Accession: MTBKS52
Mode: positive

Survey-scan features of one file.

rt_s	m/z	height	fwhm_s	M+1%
267	577.150	2.0e1	4	-
267	579.161	4.9e1	8	-
268	339.070	2.4e1	3	-
268	145.940	1.8e1	6	-
268	159.963	1.3e1	5	-
269	736.743	3.3e1	3	-
269	611.149	4.1e1	4	-
269	169.977	1.4e1	5	-
270	772.204	1.9e1	4	-
271	801.210	5.9e1	3	-
271	111.984	2.2e1	11	-
271	114.969	1.5e1	5	-
271	777.074	1.5e1	4	-
271	100.507	1.4e1	14	-
271	332.220	2.8e1	3	-
271	566.154	2.0e1	3	-
272	715.137	5.6e1	3	-
272	653.139	5.5e1	3	-
272	565.141	3.8e1	4	-
272	682.133	3.8e1	4	-
272	158.007	1.6e1	4	-
272	110.015	1.5e1	8	-
273	149.953	1.3e1	6	-
273	141.961	5.2e1	7	-
273	147.043	1.5e1	3	-
274	141.957	4.8e1	6	-
274	423.138	1.9e1	3	-
274	610.177	1.3e1	4	-
274	128.952	6.8e1	14	-
274	577.154	3.1e1	7	-
274	112.015	2.2e1	12	-
275	145.931	2.2e1	7	-
275	111.984	2.1e1	11	-
275	756.316	1.4e1	6	-
275	154.995	1.9e1	4	-
275	789.213	1.9e1	4	-
276	169.976	2.0e1	3	-
277	107.071	1.8e1	3	-
278	348.175	2.5e1	2	-
278	115.967	1.7e1	3	-
279	539.227	2.1e1	3	-
280	137.060	2.3e1	3	-
280	759.214	3.2e1	5	-
280	115.963	1.5e1	14	-
281	625.167	4.2e1	7	-
281	577.155	3.2e1	4	-
281	110.019	1.7e1	7	-
282	100.511	1.4e1	4	-
282	112.016	2.2e1	14	-
282	159.968	1.4e1	8	-
284	897.204	7.2e1	3	45
284	544.055	6.2e1	4	-
284	548.022	2.8e1	3	-
284	158.001	1.4e1	7	-
285	831.231	4.1e1	3	-
285	656.188	3.3e1	3	-
285	110.015	1.3e1	9	-
286	128.949	5.5e1	6	-
286	578.176	1.6e1	5	-
288	171.993	1.4e1	6	-
288	128.951	6.2e1	5	-
289	758.352	4.3e1	2	-
289	100.506	1.3e1	11	-
290	428.071	4.7e1	5	-
290	115.961	1.5e1	9	-
291	799.171	3.7e1	3	-
291	827.655	3.7e1	3	-
291	815.200	3.0e1	4	-
291	1654.327	2.1e1	4	152
291	840.129	1.7e1	3	-
291	147.046	4.7e1	5	-
291	764.173	1.9e1	3	-
291	834.217	1.6e1	6	-
292	763.189	4.7e1	2	-
292	798.158	4.3e1	5	57
292	796.122	2.7e1	3	-
292	1541.408	5.7e1	3	64
292	1594.329	5.3e1	5	-
292	813.171	2.5e1	5	-
292	777.764	2.4e1	4	-
292	1597.360	2.1e1	4	-
292	596.168	1.6e1	4	-
292	1256.209	1.3e1	6	-
293	1543.376	2.8e1	4	-
293	211.126	1.7e1	4	-
293	624.275	1.6e1	5	-
293	797.659	5.4e1	4	-
293	826.122	5.3e1	4	83
293	414.065	3.2e1	5	-
294	648.079	3.7e1	4	-
294	946.294	1.5e1	3	-
294	385.129	6.5e1	3	-
295	625.183	3.6e1	4	-
295	657.187	2.9e1	3	-
295	159.966	1.7e1	6	-
295	463.116	3.0e1	4	-
296	156.964	1.3e1	10	-
296	712.239	2.6e1	2	-
297	186.955	5.4e1	4	-
297	678.205	2.5e1	5	-
297	567.170	5.2e1	4	-
297	207.067	4.3e1	4	-
298	568.166	2.2e1	4	-
298	355.111	2.6e1	6	-
298	112.015	2.6e1	6	-
299	141.957	5.4e1	24	-
299	128.952	7.1e1	18	-
299	143.964	1.3e1	4	-
300	671.181	5.4e1	5	-
300	700.190	5.7e1	3	-
300	169.978	1.8e1	9	-
300	625.281	1.4e1	4	-
301	111.984	2.5e1	12	-
301	594.259	4.7e1	4	-
301	672.189	2.3e1	3	-
301	171.990	1.8e1	12	-
302	145.930	1.7e1	5	-
302	566.151	1.3e1	4	-
302	569.309	6.3e1	3	-
302	701.164	5.1e1	3	42
302	738.107	4.7e1	3	-
302	115.964	2.4e1	8	-
302	820.046	1.3e1	5	-
302	539.169	1.3e1	3	-
303	655.180	5.4e1	3	-
303	110.016	1.8e1	10	-
303	561.161	1.8e1	4	-
303	631.164	1.8e1	3	-
305	114.972	1.7e1	5	-
305	141.961	5.2e1	14	-
305	110.019	2.2e1	3	-
306	307.098	3.6e1	3	-
306	145.044	1.3e1	3	-
307	478.109	2.5e1	3	-
307	411.986	1.6e1	3	-
308	415.940	1.5e1	4	-
309	802.225	6.8e1	4	50
309	594.262	6.6e1	5	-
309	393.199	1.5e1	4	-
309	114.969	1.5e1	14	-
310	112.014	2.2e1	7	-
311	115.967	2.3e1	4	-
311	159.958	1.3e1	9	-
312	271.060	3.8e1	5	-
312	111.982	2.6e1	8	-
314	110.017	2.0e1	6	-
314	169.975	1.6e1	8	-
315	111.980	2.6e1	4	-
315	355.090	2.2e1	4	-
315	159.963	2.0e1	5	-
315	891.174	4.6e1	4	-
315	112.016	3.2e1	11	-
315	247.977	2.1e1	4	-
316	100.509	1.7e1	22	-
317	525.126	4.7e1	5	-
317	633.078	3.7e1	5	43
317	771.228	2.9e1	3	-
318	1530.303	6.6e1	4	106
318	1007.234	5.9e1	5	-
318	757.190	5.6e1	4	53
318	522.234	4.5e1	4	-
318	1477.368	2.5e1	3	-
318	1038.663	2.3e1	2	-
318	522.244	4.8e1	6	-
318	1017.242	2.8e1	4	-
318	495.587	2.6e1	3	-
318	546.041	2.2e1	3	-
318	766.284	1.5e1	2	-
318	1010.197	1.3e1	4	-
319	592.045	7.1e1	2	-
319	493.331	2.0e1	4	-
319	605.080	2.0e1	4	-
319	829.182	5.6e1	5	-
320	169.979	1.5e1	5	-
320	846.213	5.5e1	3	-
321	393.187	6.0e1	4	-
321	351.072	2.8e1	5	-
321	191.139	4.8e1	3	-
321	195.139	4.5e1	3	-
321	133.100	3.9e1	4	-
321	424.113	2.0e1	3	-
321	469.040	1.8e1	6	-
322	186.954	5.8e1	7	-
323	141.957	5.0e1	11	-
324	156.962	1.4e1	10	-
325	520.232	4.3e1	6	-
325	684.188	3.7e1	4	-
326	143.959	1.4e1	8	-
326	775.210	2.0e1	2	-
327	114.973	1.4e1	4	-
328	491.117	2.3e1	3	-
328	159.960	1.7e1	3	-
328	686.183	1.5e1	5	-
329	491.123	2.6e1	4	-
330	186.955	4.7e1	8	-
330	833.220	3.9e1	5	-
330	182.987	1.8e1	3	-
331	114.074	1.4e1	4	-
331	714.204	4.8e1	4	-
331	331.082	4.1e1	6	-
331	744.223	3.3e1	3	-
331	963.261	1.5e1	5	-
331	829.159	1.4e1	6	-
332	145.932	2.3e1	8	-
332	169.980	1.9e1	5	-
332	761.208	1.9e1	4	-
332	111.520	1.6e1	8	-
332	755.270	5.1e1	4	-
332	691.219	4.7e1	3	-
332	159.955	1.4e1	3	-
333	592.191	2.3e1	3	-
333	803.205	2.2e1	4	-
334	112.014	3.4e1	18	-
334	114.974	1.3e1	6	-
334	557.163	4.0e1	4	-
335	186.960	5.2e1	5	-
335	115.965	1.9e1	9	-
336	111.981	3.3e1	8	-
336	154.995	1.8e1	5	-
337	100.508	2.1e1	14	-
338	126.961	1.4e1	3	-
338	171.993	1.8e1	5	-
339	766.263	1.5e1	5	-
340	241.879	1.4e1	7	-
340	429.116	2.0e1	4	-
341	771.236	3.9e1	4	-
342	111.981	2.6e1	4	-
343	114.972	1.8e1	4	-
343	154.981	2.2e1	4	-
344	579.131	6.4e1	4	-
344	171.995	2.4e1	4	-
345	186.955	4.8e1	11	-
345	145.931	1.9e1	5	-
346	149.950	1.3e1	8	-
346	213.149	4.8e1	5	-
346	110.017	2.5e1	29	-
347	331.078	3.3e1	4	-
347	115.963	2.3e1	14	-
348	112.014	3.4e1	12	-
349	111.982	3.1e1	20	-
349	219.102	1.5e1	3	-
350	568.145	1.9e1	4	-
350	177.054	1.3e1	6	-
350	236.168	1.3e1	5	-
350	468.236	1.8e1	3	-
351	559.168	2.1e1	3	-
351	100.509	1.6e1	8	-
351	141.960	7.1e1	12	-
351	569.126	1.7e1	5	-
352	227.024	4.1e1	3	-
352	165.023	1.9e1	4	-
352	111.519	1.4e1	8	-
353	171.144	1.4e1	4	-
354	139.036	4.9e1	4	-
354	115.968	2.0e1	4	-
354	461.197	1.7e1	5	-
354	232.980	1.5e1	3	-
354	182.980	1.3e1	3	-
357	689.212	1.9e1	5	-
357	154.988	1.8e1	3	-
357	112.957	1.8e1	10	-
361	169.975	2.3e1	6	-
362	469.111	3.4e1	4	-
362	631.164	2.1e1	5	-
362	141.962	6.2e1	11	-
362	171.991	2.0e1	5	-
363	186.956	5.7e1	9	-
363	775.207	3.0e1	3	-
363	659.201	4.6e1	4	-
364	159.965	1.7e1	4	-
365	353.087	2.4e1	6	-
365	115.970	2.0e1	3	-
366	149.953	1.4e1	3	-
366	141.958	6.9e1	21	-
368	186.960	4.6e1	4	-
369	111.985	2.8e1	7	-
369	182.968	1.5e1	3	-
370	110.017	3.2e1	28	-
371	112.016	3.2e1	14	-
371	143.957	1.7e1	4	-
371	186.955	6.6e1	21	-
371	111.981	3.3e1	11	-
372	171.995	1.7e1	2	-
372	258.890	2.0e1	5	-
373	557.164	7.0e1	6	-
374	823.333	2.7e1	4	-
374	182.973	2.0e1	5	-
374	139.990	1.3e1	5	-
375	558.157	1.6e1	4	-
375	303.885	1.4e1	5	-
375	145.930	2.0e1	7	-
376	115.966	2.8e1	17	-
376	169.978	2.3e1	8	-
376	112.960	1.9e1	6	-
377	689.207	5.0e1	5	-
378	179.143	4.9e1	4	-
378	197.153	2.1e1	4	-
378	111.516	1.3e1	11	-
378	399.200	3.1e1	3	-
378	154.989	2.4e1	5	-
378	140.992	1.3e1	9	-
379	186.959	6.1e1	9	-
380	159.963	1.8e1	7	-
380	114.972	1.7e1	5	-
380	669.174	4.5e1	5	-
381	457.112	2.6e1	4	-
382	156.968	1.3e1	7	-
382	447.227	2.5e1	4	-
382	145.926	1.4e1	3	-
383	139.984	1.8e1	9	-
383	874.174	6.7e1	5	-
383	778.216	5.4e1	3	-
383	418.075	2.5e1	4	-
383	143.959	1.8e1	4	-
383	656.115	1.3e1	4	-
384	177.053	3.9e1	3	-
384	779.232	3.6e1	4	-
384	1579.432	3.5e1	2	-
384	832.153	3.5e1	3	-
384	417.079	2.6e1	5	-
384	811.261	1.7e1	4	-
384	100.510	1.6e1	4	-
385	141.963	5.9e1	3	-
385	778.233	4.5e1	3	-
386	110.015	2.5e1	10	-
387	729.204	4.2e1	4	-
387	171.994	2.3e1	5	-
388	117.961	1.4e1	2	-
388	419.098	5.1e1	6	-
388	159.964	1.4e1	5	-
389	156.964	2.1e1	7	-
389	112.015	4.3e1	36	-
390	111.981	3.4e1	4	-
391	186.959	6.8e1	5	-
391	169.980	2.4e1	14	-
391	111.520	1.7e1	18	-
393	258.886	1.4e1	5	-
393	126.955	1.4e1	4	-
395	171.995	2.2e1	6	-
395	111.984	3.3e1	4	-
395	112.960	2.4e1	9	-
396	114.968	1.5e1	5	-
398	154.989	1.8e1	5	-
401	154.987	2.2e1	8	-
401	258.886	1.6e1	4	-
402	186.954	6.4e1	13	-
403	143.963	1.7e1	3	-
404	236.939	1.3e1	5	-
404	557.165	2.3e1	3	-
405	139.986	1.7e1	7	-
405	114.975	1.4e1	6	-
406	112.012	4.6e1	3	-
407	143.958	1.4e1	4	-
408	171.994	2.2e1	3	-
408	115.965	2.8e1	17	-
408	184.980	1.8e1	9	-
409	258.884	2.1e1	4	-
409	114.970	1.8e1	4	-
409	143.962	1.7e1	4	-
410	145.927	2.8e1	4	-
411	156.968	2.1e1	8	-
411	111.984	2.9e1	6	-
412	141.959	6.7e1	28	-
412	115.962	2.2e1	8	-
412	241.885	2.2e1	4	-
413	159.966	2.3e1	6	-
414	258.894	1.5e1	7	-
414	140.996	1.4e1	6	-
414	139.987	2.3e1	5	-
415	111.981	3.4e1	8	-
415	111.516	1.3e1	4	-
416	114.973	1.4e1	5	-
417	169.979	2.9e1	7	-
417	156.970	1.7e1	3	-
419	599.302	3.7e1	6	-
419	600.314	1.5e1	2	-
420	110.017	3.0e1	16	-
420	115.967	2.6e1	8	-
421	184.979	1.7e1	5	-
421	141.961	6.3e1	12	-
423	497.148	2.9e1	3	-
424	154.986	2.6e1	4	-
424	111.518	2.1e1	2	-
424	112.959	1.9e1	2	-
424	426.029	1.7e1	4	-
424	117.936	1.5e1	5	-
424	428.036	1.4e1	5	-
426	159.963	1.7e1	9	-
426	171.992	2.1e1	15	-
427	169.974	2.3e1	4	-
428	149.134	4.8e1	4	-
428	177.126	2.6e1	4	-
428	713.371	5.8e1	4	-
428	360.273	5.2e1	5	27
428	679.441	4.8e1	4	-
428	267.065	2.9e1	7	-
428	715.378	2.8e1	5	-
428	239.185	1.6e1	5	-
429	186.960	5.6e1	8	-
429	257.194	3.5e1	6	-
